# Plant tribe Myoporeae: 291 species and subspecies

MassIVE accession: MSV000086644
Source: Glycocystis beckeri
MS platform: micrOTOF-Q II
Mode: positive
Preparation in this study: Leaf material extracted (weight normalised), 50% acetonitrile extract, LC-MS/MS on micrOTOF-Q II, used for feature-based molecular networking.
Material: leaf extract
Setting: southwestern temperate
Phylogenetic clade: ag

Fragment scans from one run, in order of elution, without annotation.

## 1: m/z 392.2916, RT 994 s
205.1956	100.0
223.2055	97.7
121.1016	56.6
135.1166	40.5
123.1177	36.5
297.2415	32.3
109.1004	27.5
241.2159	21.3
206.1993	18.7
149.1325	18.2
224.2096	17.2
81.0686	16.4
83.0844	15.4
315.2552	14.7
95.0861	14.1
97.0652	13.8
376.2546	11.3
67.0537	10.3
107.0847	9.8
93.0683	8.3
137.1306	7.9
139.1109	7.8

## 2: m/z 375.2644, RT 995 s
205.1948	100.0
223.2049	76.0
121.1014	60.4
135.1164	46.3
123.1168	36.5
109.1013	31.5
297.2396	30.4
81.0702	25.1
206.1967	25.0
83.0853	24.9
149.1325	22.3
97.0638	21.1
95.0841	20.1
107.0853	19.5
69.0696	15.8
97.1006	15.8
224.2089	13.8
67.0541	13.7
111.0807	11.4
298.2462	9.8
241.2153	8.5
79.0542	7.9

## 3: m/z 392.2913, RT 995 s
223.2061	100.0
205.1953	92.9
121.1009	45.7
135.1159	36.2
123.1170	29.7
297.2426	29.4
109.1013	25.4
206.1977	20.6
224.2071	18.9
315.2540	16.3
149.1313	15.1
241.2164	15.1
83.0849	13.9
67.0540	11.6
81.0694	11.0
95.0833	10.8
298.2429	10.5
376.2578	9.4
107.0872	9.0
97.0648	8.1
69.0707	7.9
97.1022	6.9

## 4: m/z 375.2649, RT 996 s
205.1955	100.0
223.2056	86.7
121.1006	62.5
135.1167	48.6
123.1163	32.9
297.2418	30.8
83.0855	25.8
109.1016	25.4
95.0849	24.2
149.1320	20.6
107.0854	18.5
93.0693	17.7
81.0696	16.3
97.1004	15.7
97.0646	15.6
69.0702	15.0
206.1997	13.0
111.0811	11.7
224.2095	11.1
67.0537	9.0
163.1474	8.2
137.1353	7.4

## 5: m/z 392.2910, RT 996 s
223.2052	100.0
205.1949	93.3
121.1015	43.3
135.1158	36.7
297.2429	35.2
109.1009	26.5
123.1162	26.0
224.2065	20.6
241.2147	18.8
206.1997	17.3
81.0701	17.1
83.0852	16.8
149.1316	15.9
315.2510	14.8
107.0850	12.7
97.1007	11.5
95.0845	11.3
298.2457	11.0
97.0628	10.0
69.0687	8.7
93.0682	7.5
111.0817	7.4

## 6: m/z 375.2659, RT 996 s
205.1950	100.0
223.2042	85.7
121.1004	68.1
135.1167	53.6
109.1012	32.6
297.2416	32.0
81.0698	25.9
123.1175	25.9
149.1313	21.7
67.0535	18.9
107.0856	18.6
83.0855	18.0
69.0694	16.7
224.2088	16.0
95.0846	16.0
97.0630	15.6
206.1950	15.4
241.2167	13.5
111.0813	10.1
97.1012	9.8
93.0705	9.4
139.1131	8.2

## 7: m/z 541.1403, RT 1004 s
167.0338	100.0
227.0683	42.0
153.0185	35.9
255.0700	24.5
256.0739	19.7
541.1334	16.9
375.1181	14.7
287.0912	12.2
189.0679	6.5
389.1396	6.4
284.0970	5.5
193.0562	5.4
238.0542	5.4

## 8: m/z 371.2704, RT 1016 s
117.0544	100.0
121.1015	17.5
135.1143	13.6
118.0555	13.5
95.0849	10.6
93.0689	10.2
109.1012	7.7
311.2477	7.7
81.0678	7.4
149.1239	6.5
123.1151	6.1
219.2057	6.1
353.2675	6.1
67.0550	4.9
97.1026	4.2
245.2238	4.0

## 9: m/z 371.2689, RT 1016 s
117.0551	100.0
121.1041	15.4
97.0648	12.6
135.1187	11.9
311.2660	11.5
219.2073	11.1
81.0679	10.2
67.0523	9.4
137.1288	8.8
69.0691	8.5
237.2245	7.8
95.0916	7.6
107.0848	7.6
118.0581	7.3
353.2686	7.2
149.1333	7.0
83.0865	6.9
109.0996	5.7
99.0412	4.8
71.0836	4.6
97.1016	4.4
93.0702	4.4

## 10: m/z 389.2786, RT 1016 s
117.0545	100.0
353.2662	19.8
121.1015	15.1
219.2092	13.5
135.1159	12.3
311.2560	10.8
95.0820	9.7
81.0691	9.1
105.0296	8.8
83.0838	8.6
69.0685	7.8
97.1017	7.6
118.0586	6.7
237.2216	6.4
149.1331	6.3
123.1154	5.9
125.0972	5.5
354.2751	5.4

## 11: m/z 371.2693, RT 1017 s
117.0544	100.0
121.1011	17.5
81.0689	11.9
135.1179	10.3
219.2097	9.7
118.0555	8.4
97.1022	8.2
311.2625	7.6
83.0866	7.3
95.0858	6.8
107.0841	6.8
69.0706	5.8
237.2209	5.4
353.2686	5.3
109.1024	5.1
93.0709	4.7
111.0800	4.7
97.0646	4.1

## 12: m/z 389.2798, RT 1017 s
117.0548	100.0
353.2686	28.3
219.2090	14.3
121.1008	13.2
135.1165	12.4
83.0860	12.2
237.2195	10.2
123.1165	10.2
118.0568	9.9
311.2579	9.7
95.0857	9.0
354.2712	8.0
81.0694	7.4
149.1332	6.9
167.0339	5.2
109.0991	4.8
105.0342	4.7
97.0999	4.6
67.0549	4.3
